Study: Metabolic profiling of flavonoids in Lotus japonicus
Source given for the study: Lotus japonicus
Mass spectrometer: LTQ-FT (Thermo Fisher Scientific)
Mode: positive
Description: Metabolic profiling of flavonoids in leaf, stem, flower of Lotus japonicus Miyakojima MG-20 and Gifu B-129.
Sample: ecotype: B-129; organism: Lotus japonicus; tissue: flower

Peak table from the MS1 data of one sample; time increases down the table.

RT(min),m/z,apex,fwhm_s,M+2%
13.54,314.0913,6.6e4,19,-
13.54,627.1756,6.4e4,19,-
13.54,483.0661,4.2e4,34,-
13.61,814.9888,4.4e4,35,110
13.81,778.2984,9.9e4,15,-
13.81,380.3004,9.6e4,12,-
13.81,685.1598,4.1e4,19,-
13.87,1232.7926,7.4e4,15,36
13.87,474.2185,5.7e4,15,-
14.07,627.1755,1.0e5,11,-
14.07,314.0912,5.0e4,23,-
14.14,434.2024,4.6e4,11,-
14.19,830.2935,7.2e4,16,-
14.19,828.2772,3.9e4,16,-
14.25,666.2456,9.6e4,18,-
14.25,671.2010,8.3e4,18,-
14.25,687.1748,6.7e4,18,-
14.25,664.2300,5.3e4,16,-
14.25,649.2190,5.2e4,18,-
14.25,249.2060,4.1e4,24,-
14.44,249.2060,3.8e4,17,-
14.50,268.1040,5.8e5,11,-
14.56,916.3169,3.8e4,14,-
14.68,666.2459,5.1e4,15,-
15.07,249.2060,3.9e4,23,-
15.19,664.2301,4.8e4,27,-
15.33,641.1911,1.9e5,16,10
15.39,321.0990,1.1e5,19,-
15.39,284.0990,4.9e4,15,-
15.64,249.2060,4.1e4,26,-
15.96,316.0791,6.7e4,16,-
16.09,249.2060,4.2e4,47,-
16.09,570.3275,3.8e4,101,-
16.42,1140.6128,3.9e4,161,-
16.62,514.1922,3.1e5,13,-
16.62,506.2034,1.2e5,13,-
16.62,286.0688,1.1e5,13,-
16.62,390.6393,8.9e4,13,-
16.62,637.7451,7.7e4,13,-
16.62,561.6975,6.0e4,13,-
16.62,480.6711,5.0e4,13,-
16.62,265.1394,4.5e4,13,-
16.62,514.1833,4.0e4,13,-
16.62,438.1447,3.9e4,13,-
16.71,286.1285,8.2e4,11,-
16.87,336.3110,1.2e5,20,-
16.87,1188.8025,8.9e4,15,-
17.08,1141.6592,1.3e5,319,-
17.15,570.3281,4.0e4,147,-
17.21,1140.6131,4.5e4,93,-
17.34,1142.6600,4.5e4,308,-
17.34,249.2060,4.1e4,46,-
17.34,460.1219,3.8e4,16,-
17.61,1139.6531,5.4e5,319,-
17.67,1139.6097,7.0e4,280,-
17.67,569.8273,5.6e4,316,-
17.67,1124.6410,3.7e4,97,-
17.73,376.0383,7.9e4,223,-
17.80,381.0796,4.6e4,157,-
18.00,300.0845,1.3e5,19,-
18.06,284.1104,4.0e4,15,-
18.19,249.2061,4.3e4,54,-
18.31,298.0688,1.2e5,17,-
18.31,491.1789,7.3e4,10,-
18.31,282.0949,4.3e4,14,-
18.38,425.1921,2.0e5,13,-
18.38,508.2027,1.8e5,23,-
18.38,414.2852,1.6e5,19,-
18.38,1266.7753,5.0e4,16,28
18.68,587.2451,4.3e4,14,-
18.75,376.0383,8.0e4,61,-
18.75,460.1219,7.8e4,15,-
18.75,1140.6130,4.6e4,26,-
18.88,300.0845,6.5e4,15,-
18.88,279.1551,4.0e4,15,-
19.01,249.2061,4.6e4,65,-
19.13,538.1925,6.7e5,21,-
19.13,298.0688,6.0e5,21,7
19.13,277.1395,4.9e5,21,-
19.13,530.2037,2.7e5,18,-
19.13,667.7458,2.3e5,18,-
19.13,541.2010,1.9e5,21,-
19.13,519.2190,1.2e5,18,-
19.13,277.1366,1.1e5,18,-
19.13,538.1827,9.9e4,21,-
19.13,579.6979,8.8e4,21,-
19.13,557.1750,8.1e4,21,-
19.13,425.1923,8.0e4,25,-
19.13,546.1788,7.3e4,18,-
19.13,550.1760,4.9e4,14,-
19.13,536.2457,3.9e4,21,-
19.19,282.0949,2.8e5,21,-
19.19,408.6394,1.4e5,21,-
19.19,269.0964,5.3e4,21,-
19.37,1118.7238,7.3e4,172,32
19.67,450.1449,3.9e4,13,-
19.73,538.1923,1.2e6,27,-
19.73,408.6394,1.5e5,40,-
19.73,867.2138,1.2e5,20,-
19.73,299.0714,1.2e5,13,-
